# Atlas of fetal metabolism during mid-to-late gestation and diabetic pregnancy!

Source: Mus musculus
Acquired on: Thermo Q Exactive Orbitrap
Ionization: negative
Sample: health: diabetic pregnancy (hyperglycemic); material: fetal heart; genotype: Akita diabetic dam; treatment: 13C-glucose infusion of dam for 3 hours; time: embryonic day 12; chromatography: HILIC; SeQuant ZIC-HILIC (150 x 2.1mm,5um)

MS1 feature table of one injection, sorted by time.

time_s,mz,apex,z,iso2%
915,182.9986,1.4e4,-,-
915,133.0167,9.8e3,-,-
918,182.9903,7.2e4,-,-
918,182.9559,7.0e4,-,-
918,182.9291,3.7e4,-,-
918,190.9175,1.4e4,-,-
918,166.0762,1.3e4,-,-
918,347.9862,9.9e3,-,-
918,121.0426,8.3e3,-,-
921,156.9381,9.1e3,-,-
921,173.1169,7.6e3,-,-
921,320.8898,7.4e3,-,-
925,175.9315,1.3e4,-,-
925,478.7888,1.2e4,-,-
925,327.9837,9.4e3,-,-
925,312.9125,9.3e3,-,-
928,182.8952,2.9e4,-,-
928,185.0255,1.4e4,-,-
928,334.0415,9.1e3,-,-
932,182.9448,2.2e4,-,-
932,406.9007,1.8e4,-,-
932,132.9827,1.3e4,-,-
932,196.9398,1.2e4,-,-
932,132.9656,9.0e3,-,-
932,418.0234,8.0e3,-,-
932,184.9419,7.0e3,-,-
935,206.0454,1.2e5,-,-
935,182.9790,2.8e4,-,-
935,266.0372,1.2e4,-,-
935,165.9960,9.3e3,-,-
935,330.0380,8.3e3,-,-
938,240.0212,1.3e4,-,-
938,371.9640,1.3e4,-,-
938,184.9766,8.7e3,-,-
938,174.9397,8.1e3,-,-
942,280.8721,1.2e4,-,-
942,166.0602,1.1e4,-,-
942,392.8617,7.1e3,-,-
945,268.0701,3.2e4,-,-
945,172.9752,1.1e4,-,-
949,214.9325,1.7e4,-,-
949,166.0309,1.3e4,-,-
949,146.9644,1.0e4,-,-
949,235.9524,8.3e3,-,-
949,150.9366,7.5e3,-,-
949,185.0439,7.5e3,-,-
953,328.9237,5.8e4,-,-
953,330.9119,9.7e3,-,-
953,166.0601,9.4e3,-,-
953,76.9898,8.9e3,-,-
953,111.0436,7.2e3,-,-
956,250.0356,1.1e5,-,-
956,182.9926,3.0e4,-,-
956,115.0497,7.7e3,-,-
956,96.9911,7.6e3,-,-
959,182.9348,7.4e4,-,-
959,74.9923,4.5e4,-,-
959,415.9901,9.4e3,-,-
959,242.1023,7.3e3,-,-
963,332.8947,1.3e4,-,-
963,356.8658,1.0e4,-,-
963,207.0489,7.6e3,-,-
963,251.1641,7.0e3,-,-
966,312.9119,1.1e4,-,-
966,329.9232,1.0e4,-,-
970,134.9715,1.4e4,-,-
970,99.9701,9.4e3,-,-
973,166.0601,1.1e4,-,-
973,236.9326,7.7e3,-,-
976,256.8895,1.7e4,-,-
980,134.9595,3.8e4,-,-
980,284.0475,1.4e4,-,-
980,169.1217,9.2e3,-,-
983,314.8849,3.2e4,-,-
983,148.9603,2.2e4,-,-
983,280.9043,2.1e4,-,-
983,192.9743,1.8e4,-,-
983,274.9177,1.0e4,-,-
983,238.9473,9.7e3,-,-
983,414.8434,8.2e3,-,-
987,172.9688,1.6e5,-,-
987,183.0285,4.8e4,-,-
987,251.9460,1.5e4,-,-
987,166.1095,7.1e3,-,-
990,90.9698,1.7e5,-,-
990,250.9466,1.3e5,-,-
990,305.9930,2.0e4,-,-
990,255.9176,1.2e4,-,-
990,216.9145,7.6e3,-,-
993,288.0692,2.2e4,-,-
993,156.9473,1.8e4,-,-
993,212.9492,1.4e4,-,-
993,276.9256,9.4e3,-,-
997,188.9532,1.5e4,-,-
997,447.9941,1.2e4,-,-
997,268.9192,1.0e4,-,-
997,312.9121,9.1e3,-,-
997,94.9816,7.1e3,-,-
1000,158.9744,2.1e4,-,-
1000,296.8812,1.2e4,-,-
1000,198.9481,1.2e4,-,-
1000,166.0603,9.8e3,-,-
1000,328.8862,8.6e3,-,-
1000,315.8838,7.5e3,-,-
1003,140.9640,1.0e5,-,-
1003,154.9582,4.0e4,-,-
1003,184.9884,2.5e4,-,-
1003,173.9685,9.9e3,-,-
1003,232.9358,7.1e3,-,-
1003,150.0004,7.0e3,-,-
1007,176.9406,3.3e4,-,-
1007,152.9820,2.1e4,-,-
1007,176.9345,1.6e4,-,-
1007,185.0269,1.5e4,-,-
1007,336.8665,1.4e4,-,-
1007,366.0458,8.9e3,-,-
1007,296.8993,8.9e3,-,-
1010,182.9795,2.4e4,-,-
1010,252.9425,1.6e4,-,-
1010,208.9523,1.2e4,-,-
1010,292.9153,9.6e3,-,-
1010,210.9249,9.3e3,-,-
1010,184.9939,8.5e3,-,-
1010,83.9926,7.8e3,-,-
1010,270.8919,7.4e3,-,-
1014,154.9707,2.9e4,-,-
1014,234.9315,1.6e4,-,-
1014,377.1406,1.4e4,-,-
1014,234.9250,1.3e4,-,-
1014,167.0523,1.1e4,-,-
1014,242.9126,8.2e3,-,-
1017,388.0279,1.0e4,-,-
1021,168.9596,3.6e4,-,-
1021,182.9457,2.3e4,-,-
1021,238.8900,1.5e4,-,-
1021,184.9428,7.1e3,-,-
1024,232.9484,1.3e4,-,-
1024,118.0075,1.2e4,-,-
1027,182.9365,7.4e4,-,-
1027,166.0299,1.2e4,-,-
1027,299.8623,1.2e4,-,-
1031,156.9067,1.8e4,-,-
1031,138.9813,9.3e3,-,-
1031,158.9072,7.8e3,-,-
1031,178.9292,7.7e3,-,-
1034,156.9415,1.8e5,-,-
1034,254.9181,9.6e4,-,-
1034,254.9301,1.7e4,-,-
1038,354.8771,3.1e4,-,-
1038,194.9630,1.8e4,-,-
1038,322.8609,9.0e3,-,-
1038,440.0051,8.9e3,-,-
1041,194.9509,1.2e5,-,-
1041,114.9500,2.7e4,-,-
1041,354.0407,1.4e4,-,-
1041,411.9565,9.9e3,-,-
1041,116.9382,7.5e3,-,-
1041,72.0076,7.1e3,-,-
1044,294.9104,2.9e4,-,-
1044,206.9361,1.3e4,-,-
1044,166.0765,1.1e4,-,-
1044,320.8893,9.7e3,-,-
1044,294.9226,8.4e3,-,-
1048,231.9139,1.2e4,-,-
1048,235.9034,8.5e3,-,-
1048,180.9879,7.1e3,-,-
1051,300.9033,2.0e4,-,-
1051,258.9468,1.6e4,-,-
1051,234.9559,1.4e4,-,-
1051,227.9146,1.1e4,-,-
1051,346.8756,1.1e4,-,-
1051,482.8231,8.5e3,-,-
1051,235.1805,8.1e3,-,-
1051,145.0854,7.5e3,-,-
1051,95.0235,7.4e3,-,-
1051,178.0707,7.3e3,-,-
1054,183.0301,4.3e4,-,-
1054,272.0177,4.0e4,-,-
1054,260.9227,1.8e4,-,-
1054,316.8921,1.7e4,-,-
1054,276.9002,1.5e4,-,-
1054,185.0268,1.4e4,-,-
1054,182.9270,1.3e4,-,-
1054,182.9411,1.3e4,-,-
1054,248.0789,9.8e3,-,-
1054,156.9505,8.9e3,-,-
1054,173.1169,8.3e3,-,-
1054,304.9188,7.4e3,-,-
1054,360.8942,7.1e3,-,-
1058,222.9137,1.3e5,-,-
1058,180.9567,8.4e4,1,-
1058,183.0276,4.0e4,-,-
1058,316.0435,2.0e4,-,-
1058,342.8715,1.3e4,-,-
1058,171.0761,1.2e4,-,-
1058,298.9392,1.1e4,-,-
1058,253.0794,1.1e4,-,-
1058,344.8514,1.1e4,-,-
1058,255.8995,9.2e3,-,-
1058,337.8784,8.5e3,-,-
